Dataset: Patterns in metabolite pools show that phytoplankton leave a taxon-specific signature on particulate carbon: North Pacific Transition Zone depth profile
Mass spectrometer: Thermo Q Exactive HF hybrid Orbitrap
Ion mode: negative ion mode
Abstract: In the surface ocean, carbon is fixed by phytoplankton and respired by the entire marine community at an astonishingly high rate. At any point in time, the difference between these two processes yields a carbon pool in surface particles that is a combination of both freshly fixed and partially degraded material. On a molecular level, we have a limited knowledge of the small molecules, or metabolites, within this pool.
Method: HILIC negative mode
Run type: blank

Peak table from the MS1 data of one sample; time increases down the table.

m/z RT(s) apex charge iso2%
125.899 242 2.4e5 - -
60.975 243 1.4e5 - -
127.896 245 1.4e5 - -
207.865 246 1.8e5 - -
82.040 247 2.2e5 - -
130.930 247 2.0e5 - -
186.023 247 1.2e5 - -
227.552 248 1.8e5 - -
192.913 248 1.7e5 - -
355.099 248 1.3e5 - -
426.839 249 4.5e5 - -
428.838 249 4.3e5 - -
214.833 249 3.8e5 - -
212.835 249 3.0e5 - -
216.830 249 1.6e5 - -
292.802 249 1.3e5 - -
562.875 250 1.5e5 - -
61.004 250 2.5e5 - -
120.056 250 2.5e5 - -
134.035 250 1.5e5 - -
115.939 250 1.1e5 - -
135.944 251 4.5e5 - -
241.997 251 1.2e5 - -
91.029 252 2.5e5 - -
227.202 252 1.7e5 - -
72.992 252 1.3e5 - -
100.039 252 9.1e4 - -
421.169 253 1.5e5 - -
194.868 254 3.5e5 - -
61.027 254 3.3e5 - -
196.867 255 3.2e5 - -
61.017 257 4.0e5 - -
60.957 257 3.7e5 - -
261.097 257 3.3e5 - -
96.969 257 1.5e5 - -
186.007 258 4.3e5 - -
227.555 258 2.2e5 - -
151.039 258 1.1e5 - -
346.873 259 1.5e5 - -
284.268 260 1.5e5 - -
60.948 260 4.5e5 - -
122.024 261 1.1e5 - -
61.002 262 3.9e5 - -
60.957 262 3.2e5 - -
227.553 262 2.5e5 - -
129.055 262 1.5e5 - -
82.953 263 1.4e5 - -
61.027 266 3.8e5 - -
110.035 268 2.4e5 - -
82.029 268 2.3e5 - -
80.011 268 1.2e5 - -
346.873 269 1.9e5 - -
98.024 269 1.4e5 - -
154.087 269 1.2e5 - -
60.974 270 2.7e5 - -
266.090 270 1.7e5 - -
139.032 270 1.5e5 - -
171.066 270 1.6e5 - -
61.027 272 3.1e5 - -
348.870 272 1.0e5 - -
100.039 273 1.4e5 - -
117.018 273 8.4e4 - -
338.910 274 8.9e4 - -
123.055 275 3.3e5 - -
81.045 275 3.2e5 - -
120.056 275 2.6e5 - -
157.050 275 2.4e5 - -
104.042 275 1.1e5 - -
96.008 275 9.8e4 - -
61.017 277 4.1e5 - -
61.998 278 2.1e5 - -
158.008 278 1.7e5 - -
61.027 279 4.0e5 - -
138.019 279 1.2e5 - -
84.008 279 3.7e5 - -
88.003 279 2.0e5 - -
355.099 280 1.6e5 - -
157.015 280 1.4e5 - -
61.008 281 2.1e5 - -
89.023 281 1.2e5 - -
227.202 282 1.7e5 - -
135.050 282 1.3e5 - -
152.038 282 1.3e5 - -
61.004 283 2.7e5 - -
95.979 285 1.1e5 - -
213.073 286 1.5e5 - -
199.170 286 1.3e5 - -
207.865 286 1.2e5 - -
338.910 286 1.0e5 - -
129.091 287 1.5e5 - -
129.055 287 1.4e5 - -
348.870 287 1.2e5 - -
117.018 288 1.1e5 - -
419.837 288 1.0e5 - -
93.000 289 2.2e5 - -
215.074 289 1.2e5 - -
214.080 289 1.1e5 - -
104.043 292 1.0e5 - -
293.177 293 1.1e5 - -
98.024 293 1.1e5 - -
